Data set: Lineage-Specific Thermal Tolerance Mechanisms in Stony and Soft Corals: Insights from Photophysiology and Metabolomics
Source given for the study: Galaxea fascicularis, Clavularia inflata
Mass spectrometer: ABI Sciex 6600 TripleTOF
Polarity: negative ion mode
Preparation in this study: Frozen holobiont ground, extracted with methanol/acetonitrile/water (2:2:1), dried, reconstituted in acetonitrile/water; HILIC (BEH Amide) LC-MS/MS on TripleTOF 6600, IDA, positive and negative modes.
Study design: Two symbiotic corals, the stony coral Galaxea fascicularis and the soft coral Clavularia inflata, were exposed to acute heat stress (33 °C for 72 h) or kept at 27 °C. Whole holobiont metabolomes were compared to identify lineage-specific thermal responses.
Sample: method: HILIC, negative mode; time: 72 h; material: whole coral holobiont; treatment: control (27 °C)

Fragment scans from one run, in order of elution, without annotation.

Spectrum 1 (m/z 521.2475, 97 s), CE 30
strong (>30%): 293.2473 494.3116 284.2697 285.2708
medium (5-30%): 225.1872 494.3800 494.3379 239.0703
weak (<5%): 283.2727

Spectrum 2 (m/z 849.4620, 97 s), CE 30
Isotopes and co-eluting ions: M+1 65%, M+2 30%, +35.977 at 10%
strong (>30%): 849.4738
medium (5-30%): 475.2843
weak (<5%): 448.2601 808.6238 846.7549 811.6334 448.2928 815.6142

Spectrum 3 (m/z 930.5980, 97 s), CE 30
strong (>30%): 856.5764 504.3189 930.6078 849.4214
medium (5-30%): 397.1370 674.3345 379.1256 849.4991 475.2685 811.5035 327.2224 397.1528 856.6082 503.3141

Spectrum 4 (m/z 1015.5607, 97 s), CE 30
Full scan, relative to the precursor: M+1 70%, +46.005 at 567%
strong (>30%): 699.3588 503.3190 955.5325 653.3124
medium (5-30%): 397.1283 955.5673 415.1430 301.2184 681.3487 273.1870 397.1710 103.0036 476.3169
weak (<5%): 145.0359

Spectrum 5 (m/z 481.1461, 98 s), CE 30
strong (>30%): 245.0435 253.2143
medium (5-30%): 156.0687 225.1907 126.0542 226.0739 152.9922 152.0373 103.0027
weak (<5%): 142.0500 41.9986

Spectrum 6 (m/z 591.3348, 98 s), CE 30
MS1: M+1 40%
strong (>30%): 564.3340 591.3381
medium (5-30%): 393.2428 514.2992 564.3030
weak (<5%): 402.1618 156.0667 103.0015 75.0081 157.0693 153.0295

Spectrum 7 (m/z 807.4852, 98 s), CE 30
strong (>30%): 367.1178 475.2991 722.5110

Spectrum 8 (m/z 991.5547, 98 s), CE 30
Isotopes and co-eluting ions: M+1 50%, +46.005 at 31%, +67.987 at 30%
strong (>30%): 655.3315 931.5374 780.5903
medium (5-30%): 673.3410 275.1930 379.1208 681.3492 991.5632 675.3391 397.1338 301.2107 629.3204 415.1520 802.5419

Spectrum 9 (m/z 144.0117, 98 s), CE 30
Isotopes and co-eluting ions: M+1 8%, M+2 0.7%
strong (>30%): 69.9752 61.9861 41.0034 43.0217

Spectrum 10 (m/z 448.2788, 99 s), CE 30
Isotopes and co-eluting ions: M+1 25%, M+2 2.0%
strong (>30%): 393.2395 448.2771
medium (5-30%): 78.9571 152.9945
weak (<5%): 132.0158 134.0178 393.2001 156.0668 239.2322 126.0527 208.0312

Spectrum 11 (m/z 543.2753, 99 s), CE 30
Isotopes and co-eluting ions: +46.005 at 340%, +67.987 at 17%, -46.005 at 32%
strong (>30%): 448.2757 393.2380
medium (5-30%): 247.1653 516.3049 375.2326 153.0294 253.0890 346.0861 499.2158 448.3286
weak (<5%): 59.0156 307.2717 156.0738 307.1893

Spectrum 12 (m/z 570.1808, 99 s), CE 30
strong (>30%): 253.0915 274.1848 254.0958
medium (5-30%): 273.1793 399.1476 381.2669 156.0629 543.3254 175.1488 170.9905 230.2045 400.1294 253.1206 59.0114

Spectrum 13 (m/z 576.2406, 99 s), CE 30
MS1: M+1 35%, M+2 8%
strong (>30%): 460.1638 448.2864 475.2794 226.0708
medium (5-30%): 271.0701 477.1628 175.0269 129.0217 156.0650 530.1845 123.0458 393.2238 61.9858 369.1090

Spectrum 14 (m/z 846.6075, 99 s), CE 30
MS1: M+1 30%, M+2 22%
strong (>30%): 846.6171
medium (5-30%): 810.6359 812.5755
weak (<5%): 657.4854 607.1805 336.2150 458.2581 61.9897 772.5646 742.5437 808.6353 810.6765 808.6082 531.1559

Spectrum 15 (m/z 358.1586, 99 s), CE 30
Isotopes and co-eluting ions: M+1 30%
strong (>30%): 142.0887
medium (5-30%): 169.0511 169.0985 125.0630
weak (<5%): 98.0984 148.0043 143.0375

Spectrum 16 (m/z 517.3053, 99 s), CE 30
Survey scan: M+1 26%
strong (>30%): 281.2469 490.3048
medium (5-30%): 435.2491 517.2986 416.2628 400.1060 208.0373
weak (<5%): 281.2794 153.0244 148.0060 147.0430

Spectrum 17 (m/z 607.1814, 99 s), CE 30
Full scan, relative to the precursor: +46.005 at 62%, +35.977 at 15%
strong (>30%): 531.1683
medium (5-30%): 563.1998 580.3380 531.2610 227.1936 112.0414
weak (<5%): 492.3324

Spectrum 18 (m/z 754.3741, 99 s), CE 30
strong (>30%): 475.2875 448.2853 722.4971
medium (5-30%): 436.2801 303.2307 722.5236 474.3055 592.5411

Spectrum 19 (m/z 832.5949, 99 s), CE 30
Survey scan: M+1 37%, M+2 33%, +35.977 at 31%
strong (>30%): 832.6015 796.6422
medium (5-30%): 758.5994 808.6301 750.5496 780.6087 782.6086 475.2978
weak (<5%): 780.5793 750.5319 782.5860 61.9883

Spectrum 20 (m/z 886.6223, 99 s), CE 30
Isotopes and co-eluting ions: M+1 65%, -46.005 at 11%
strong (>30%): 782.6081 886.6351 697.4957
medium (5-30%): 103.0015 826.6567 826.6870 400.1423 782.5685 780.5821 399.1416 75.0119 475.2947 782.6763 780.6077

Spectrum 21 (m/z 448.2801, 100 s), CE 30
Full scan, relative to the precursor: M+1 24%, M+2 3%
strong (>30%): 393.2327 448.2798
medium (5-30%): 152.9960 78.9604 134.0111 156.0690 239.2327
weak (<5%): 133.0130 185.0393 132.0141 152.0182

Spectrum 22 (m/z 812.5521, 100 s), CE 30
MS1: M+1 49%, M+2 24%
strong (>30%): 812.5544
medium (5-30%): 810.6454 785.5375
weak (<5%): 752.5497 735.4913 752.5901 738.5047 180.0445 162.0287 89.0269

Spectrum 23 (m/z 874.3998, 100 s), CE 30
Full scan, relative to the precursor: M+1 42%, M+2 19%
strong (>30%): 475.2891
medium (5-30%): 448.2792 812.5607 812.6567
weak (<5%): 61.9887 712.5187 486.2773 814.6481

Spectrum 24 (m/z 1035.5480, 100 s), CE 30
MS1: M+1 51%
strong (>30%): 1035.5459
medium (5-30%): 103.0036 931.5649 673.3305 655.3512 559.3033 655.3358
weak (<5%): 931.5303 301.2126

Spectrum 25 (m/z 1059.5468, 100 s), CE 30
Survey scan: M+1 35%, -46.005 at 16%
strong (>30%): 1059.5422 870.5718
medium (5-30%): 766.5785 103.0026 397.1212 75.0083 699.3710

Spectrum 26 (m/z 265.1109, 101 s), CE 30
strong (>30%): 96.9603

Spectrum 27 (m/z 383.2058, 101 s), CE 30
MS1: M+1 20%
strong (>30%): 347.2575 138.0565 365.2705
medium (5-30%): 153.9909 258.0600 383.2082 99.0833 137.0603 59.0160 139.0737 121.0644 111.0823 69.0355 140.0334

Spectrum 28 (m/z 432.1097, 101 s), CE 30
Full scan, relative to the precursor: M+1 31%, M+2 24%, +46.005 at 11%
strong (>30%): 144.0128
medium (5-30%): 142.9997
weak (<5%): 97.9758 112.0422 211.0608 117.0472 97.9684 172.0416 74.0057

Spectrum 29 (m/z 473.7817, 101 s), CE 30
strong (>30%): 281.2439 151.9967
medium (5-30%): 446.2622 184.0261 447.2896 153.9996 100.0005 152.9930 61.9904 135.9806
weak (<5%): 72.9856 180.0304

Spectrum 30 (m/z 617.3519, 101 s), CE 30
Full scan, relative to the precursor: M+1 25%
strong (>30%): 617.3519 590.3481
medium (5-30%): 590.3787 103.0036 573.3022 448.2821 475.2841
weak (<5%): 540.2864 419.2603 148.0046 590.4041 540.3132 75.0111 156.0622

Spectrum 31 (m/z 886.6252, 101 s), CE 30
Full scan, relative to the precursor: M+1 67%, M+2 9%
strong (>30%): 782.6130 886.6186
medium (5-30%): 103.0041 810.6501 475.2759
weak (<5%): 75.0075 61.9929 723.4841

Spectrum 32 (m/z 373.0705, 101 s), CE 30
strong (>30%): 319.0809
medium (5-30%): 166.0125 112.0395 221.0453 246.0526 291.0463 346.0915 233.0495
weak (<5%): 192.0040 212.0587 65.9973 174.0275 245.0433 247.0510

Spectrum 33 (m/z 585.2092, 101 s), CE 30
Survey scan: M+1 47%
strong (>30%): 509.1917
medium (5-30%): 481.2053 541.2366
weak (<5%): 585.2119 253.0888 492.3347 482.2162

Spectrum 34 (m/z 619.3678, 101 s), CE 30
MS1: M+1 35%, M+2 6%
strong (>30%): 592.3607 619.3717
medium (5-30%): 560.3336
weak (<5%): 542.3279 421.2714

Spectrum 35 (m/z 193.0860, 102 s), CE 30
strong (>30%): 80.9646 59.0161
medium (5-30%): 166.0192 69.0368

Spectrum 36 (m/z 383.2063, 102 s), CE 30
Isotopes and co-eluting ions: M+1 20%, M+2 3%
strong (>30%): 347.2614 138.0563
medium (5-30%): 194.0179 99.0811 123.0394 177.0928 97.0275 258.0642 219.1062 83.0112 365.2524 140.0349 59.0144 121.0620

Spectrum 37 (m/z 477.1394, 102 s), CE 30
strong (>30%): 450.2874
medium (5-30%): 395.2489 394.2404
weak (<5%): 449.2823 346.0910 319.0823 284.2677 78.9584

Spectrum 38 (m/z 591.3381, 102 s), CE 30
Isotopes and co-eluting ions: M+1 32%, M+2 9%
strong (>30%): 564.3243 591.3428
medium (5-30%): 514.2903
weak (<5%): 532.2896 393.2384 400.1390

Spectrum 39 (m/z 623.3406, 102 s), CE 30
strong (>30%): 327.2372 327.2213 253.0887 283.2395 177.0610
medium (5-30%): 229.1922 148.0088 238.0253

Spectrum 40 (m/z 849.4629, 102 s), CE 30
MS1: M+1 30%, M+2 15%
strong (>30%): 849.4723
medium (5-30%): 475.2856 782.6191
weak (<5%): 458.2769 811.6597 813.6525 459.2582 459.2933 475.3153 782.5936 448.2827 811.6364

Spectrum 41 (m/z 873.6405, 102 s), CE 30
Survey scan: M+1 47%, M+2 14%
strong (>30%): 873.6415 61.9880
medium (5-30%): 813.6610 769.5923 849.4653 810.6552 683.4763
weak (<5%): 754.5865 710.5294

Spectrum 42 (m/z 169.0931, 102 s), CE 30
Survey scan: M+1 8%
strong (>30%): 125.0606 69.0361 96.9620 95.0513 43.0200

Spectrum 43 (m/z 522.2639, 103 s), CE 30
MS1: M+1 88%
strong (>30%): 333.2038 271.2036 294.2473
medium (5-30%): 315.1978 315.1817 253.1859 297.1886 333.2362 297.1656 293.2547 289.1790 289.0883 149.0935 206.0842

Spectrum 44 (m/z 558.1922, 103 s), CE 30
strong (>30%): 369.1281 126.0551
medium (5-30%): 199.0602 192.0621 291.0565 212.0585 226.0740 210.0361 244.0235
weak (<5%): 337.1039 244.0798 449.3005 152.0330 323.0897

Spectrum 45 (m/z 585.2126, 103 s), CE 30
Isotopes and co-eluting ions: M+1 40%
strong (>30%): 509.1982
medium (5-30%): 481.2026 541.2258
weak (<5%): 482.2183 289.1751 396.2997 525.1917 509.2558

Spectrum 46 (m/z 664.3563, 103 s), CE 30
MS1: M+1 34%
strong (>30%): 475.2910 448.2826
weak (<5%): 393.2327

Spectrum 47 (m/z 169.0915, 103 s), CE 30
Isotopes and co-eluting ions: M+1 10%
strong (>30%): 97.0251 96.9585 125.0618 95.0488 43.0193
medium (5-30%): 55.0167 97.0648 57.0371 43.0235

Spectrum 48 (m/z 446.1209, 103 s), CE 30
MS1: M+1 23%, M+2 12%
strong (>30%): 132.0113

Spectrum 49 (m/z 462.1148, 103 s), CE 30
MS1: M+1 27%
strong (>30%): 148.0064
medium (5-30%): 70.0295
weak (<5%): 120.0109 405.2722

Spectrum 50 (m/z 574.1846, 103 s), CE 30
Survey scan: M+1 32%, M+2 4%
strong (>30%): 385.1238 156.0643 367.1155 185.0426
medium (5-30%): 210.0375 226.0698 342.1149
weak (<5%): 212.0529 208.0565 353.1066 124.0411 148.0062 61.9892 112.0153

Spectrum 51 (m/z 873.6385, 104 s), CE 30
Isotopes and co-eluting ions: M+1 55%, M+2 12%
strong (>30%): 873.6416 61.9880
medium (5-30%): 808.6367 813.6544 808.6657 813.6114 808.4768 769.5892
weak (<5%): 812.6259 769.5401 711.5189 813.6730 808.5945

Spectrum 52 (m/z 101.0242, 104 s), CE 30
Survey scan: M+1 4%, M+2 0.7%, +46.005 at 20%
strong (>30%): 41.0042

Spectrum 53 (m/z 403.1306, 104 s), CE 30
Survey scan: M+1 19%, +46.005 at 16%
strong (>30%): 138.0546
medium (5-30%): 153.0282 67.0308 85.0286 110.0616
weak (<5%): 57.0355 161.0504

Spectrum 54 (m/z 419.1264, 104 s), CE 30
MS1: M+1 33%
strong (>30%): 156.0664 230.0674
medium (5-30%): 230.1056 114.0581 57.9778 82.0291 128.0737 226.0685 186.1213 283.2667 138.0519 206.0442 185.9720
weak (<5%): 100.0405

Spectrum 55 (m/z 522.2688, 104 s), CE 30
strong (>30%): 333.2055
medium (5-30%): 271.2042 294.2497 293.2552 315.1874 315.1983 329.2521 155.0690
weak (<5%): 206.1356 464.3232 143.0351 221.1123 161.0457 346.0819

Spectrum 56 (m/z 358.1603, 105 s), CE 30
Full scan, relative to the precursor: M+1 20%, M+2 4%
strong (>30%): 142.0870
medium (5-30%): 169.0509 98.0960 169.0937
weak (<5%): 125.0595

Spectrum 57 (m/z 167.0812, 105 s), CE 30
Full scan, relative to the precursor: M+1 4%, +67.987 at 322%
strong (>30%): 45.9944

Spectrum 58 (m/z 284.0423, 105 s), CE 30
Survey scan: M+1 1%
strong (>30%): 94.9799
weak (<5%): 79.9589

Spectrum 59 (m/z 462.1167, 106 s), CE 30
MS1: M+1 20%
strong (>30%): 148.0064
medium (5-30%): 70.0294
weak (<5%): 120.0112

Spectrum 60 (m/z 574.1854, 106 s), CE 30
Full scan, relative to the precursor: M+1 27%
strong (>30%): 385.1245 156.0667 185.0441 367.1136
medium (5-30%): 210.0394 226.0711 61.9884 208.0616 342.1143
weak (<5%): 212.0556 278.2182 224.0915 331.0876 353.0949

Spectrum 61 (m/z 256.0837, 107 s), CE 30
strong (>30%): 96.9580 182.0504 59.0141
medium (5-30%): 151.0360

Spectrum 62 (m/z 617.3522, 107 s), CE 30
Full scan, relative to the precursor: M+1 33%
strong (>30%): 590.3503 617.3546
medium (5-30%): 590.3103 419.2543 540.3215
weak (<5%): 75.0089 558.3188 103.0043 401.2430 590.6321

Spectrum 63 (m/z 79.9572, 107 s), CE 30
strong (>30%): 79.9577

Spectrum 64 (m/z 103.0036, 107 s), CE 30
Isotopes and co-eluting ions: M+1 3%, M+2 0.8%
strong (>30%): 44.9957

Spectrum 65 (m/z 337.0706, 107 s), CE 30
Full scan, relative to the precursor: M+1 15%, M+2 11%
strong (>30%): 70.0291 148.0065 319.2222
medium (5-30%): 319.2392 264.0632 126.0549 120.0162 112.0389 169.1209 96.9596
weak (<5%): 43.0214 179.1407

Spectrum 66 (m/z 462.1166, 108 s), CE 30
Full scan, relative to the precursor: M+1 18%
strong (>30%): 148.0060
medium (5-30%): 70.0295 120.0110

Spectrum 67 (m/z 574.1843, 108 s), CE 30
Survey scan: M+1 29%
strong (>30%): 385.1215 156.0649
medium (5-30%): 367.1125 185.0433 210.0383 342.1136 226.0703 358.0931 124.0407
weak (<5%): 208.0602 212.0553 331.0759 142.0463 353.0976

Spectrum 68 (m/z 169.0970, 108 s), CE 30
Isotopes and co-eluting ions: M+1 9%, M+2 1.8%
strong (>30%): 125.0602 96.0149 40.0196
medium (5-30%): 96.9599 59.0157 67.0218 57.0323

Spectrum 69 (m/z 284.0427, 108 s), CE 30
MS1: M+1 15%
strong (>30%): 94.9799
medium (5-30%): 79.9566

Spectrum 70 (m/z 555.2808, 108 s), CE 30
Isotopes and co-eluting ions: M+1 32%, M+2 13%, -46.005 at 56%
strong (>30%): 555.2834
weak (<5%): 225.0059

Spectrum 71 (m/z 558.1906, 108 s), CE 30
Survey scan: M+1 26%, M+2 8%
strong (>30%): 369.1281 126.0544
medium (5-30%): 192.0635 555.2729
weak (<5%): 199.0616 212.0561 291.0551 226.0708 210.0384 323.0928 555.2936 184.0593 326.1157

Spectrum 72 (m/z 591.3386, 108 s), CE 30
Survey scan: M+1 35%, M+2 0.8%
strong (>30%): 564.3261 591.3393
medium (5-30%): 532.2954 514.2875
weak (<5%): 393.2380

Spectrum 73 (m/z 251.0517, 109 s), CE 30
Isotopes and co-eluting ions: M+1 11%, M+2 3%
strong (>30%): 61.9888

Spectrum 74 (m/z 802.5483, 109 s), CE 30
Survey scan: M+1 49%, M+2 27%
strong (>30%): 752.5621
medium (5-30%): 802.5572 728.5723 752.5090
weak (<5%): 303.2350 750.5256 728.5481 613.2271

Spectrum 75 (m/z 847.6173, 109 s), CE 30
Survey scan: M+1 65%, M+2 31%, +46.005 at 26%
strong (>30%): 847.6254
medium (5-30%): 811.6483
weak (<5%): 61.9888 658.4929 782.5905 815.5815 657.4847 806.5994 782.6232 658.4688

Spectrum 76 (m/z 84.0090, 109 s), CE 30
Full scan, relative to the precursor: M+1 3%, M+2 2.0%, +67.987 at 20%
strong (>30%): 40.0206

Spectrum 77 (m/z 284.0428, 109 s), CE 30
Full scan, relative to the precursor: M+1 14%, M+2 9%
strong (>30%): 94.9803
medium (5-30%): 79.9572

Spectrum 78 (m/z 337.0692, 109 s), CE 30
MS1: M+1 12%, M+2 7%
strong (>30%): 70.0306 148.0053 319.2248
medium (5-30%): 264.0623 120.0115 257.2101 122.0282 189.1633
weak (<5%): 59.0146 148.0306

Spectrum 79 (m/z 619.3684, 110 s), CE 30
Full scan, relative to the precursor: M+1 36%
strong (>30%): 592.3579 619.3713
medium (5-30%): 560.3297
weak (<5%): 542.3178 421.2737

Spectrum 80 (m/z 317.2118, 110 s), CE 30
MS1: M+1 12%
strong (>30%): 66.0356

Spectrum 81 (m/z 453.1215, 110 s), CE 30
strong (>30%): 153.0297
weak (<5%): 109.0416

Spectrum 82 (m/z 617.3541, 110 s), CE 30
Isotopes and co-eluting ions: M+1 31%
strong (>30%): 590.3455 617.3551
medium (5-30%): 401.2447
weak (<5%): 558.2986 540.3055 464.3102

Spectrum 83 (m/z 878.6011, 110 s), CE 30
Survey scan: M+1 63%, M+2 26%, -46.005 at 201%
strong (>30%): 804.5811 94.9804 878.5929
medium (5-30%): 812.5342 812.5734 812.6312 796.6290 812.6888 818.5901 734.5193
weak (<5%): 327.2374 804.6578 793.5901 752.5590

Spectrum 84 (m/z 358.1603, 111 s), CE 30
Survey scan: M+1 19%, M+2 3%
strong (>30%): 142.0867
medium (5-30%): 98.0962 169.0488 169.0962

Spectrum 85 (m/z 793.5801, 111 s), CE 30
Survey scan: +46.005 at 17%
strong (>30%): 752.5569
weak (<5%): 793.5797 303.2340

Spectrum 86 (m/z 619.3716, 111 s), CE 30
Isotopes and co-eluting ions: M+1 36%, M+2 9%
strong (>30%): 592.3593 619.3693
medium (5-30%): 542.3204
weak (<5%): 560.3245 421.2709

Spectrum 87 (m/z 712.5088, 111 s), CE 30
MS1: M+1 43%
strong (>30%): 712.5115 685.4885
weak (<5%): 532.4677 592.3545 608.1803 550.4917 630.4332 619.3614 619.3861 532.1772

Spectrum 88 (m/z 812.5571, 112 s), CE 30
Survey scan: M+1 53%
strong (>30%): 812.5580
medium (5-30%): 785.5434 752.5506
weak (<5%): 735.5109 753.5263 753.5043 754.5722 738.4983

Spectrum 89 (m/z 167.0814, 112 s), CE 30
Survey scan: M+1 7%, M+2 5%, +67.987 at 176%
strong (>30%): 80.9691 69.0357

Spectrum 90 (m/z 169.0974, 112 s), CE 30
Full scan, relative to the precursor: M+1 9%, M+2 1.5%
strong (>30%): 125.0571 40.0194 96.9660

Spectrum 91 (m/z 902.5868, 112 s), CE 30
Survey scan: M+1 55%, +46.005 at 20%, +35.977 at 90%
strong (>30%): 798.5815 739.5073 740.5131
medium (5-30%): 713.4963 798.6468 783.5863 255.2412 327.2310 739.5269 733.5323 283.2453 103.0018 798.6202 94.9796
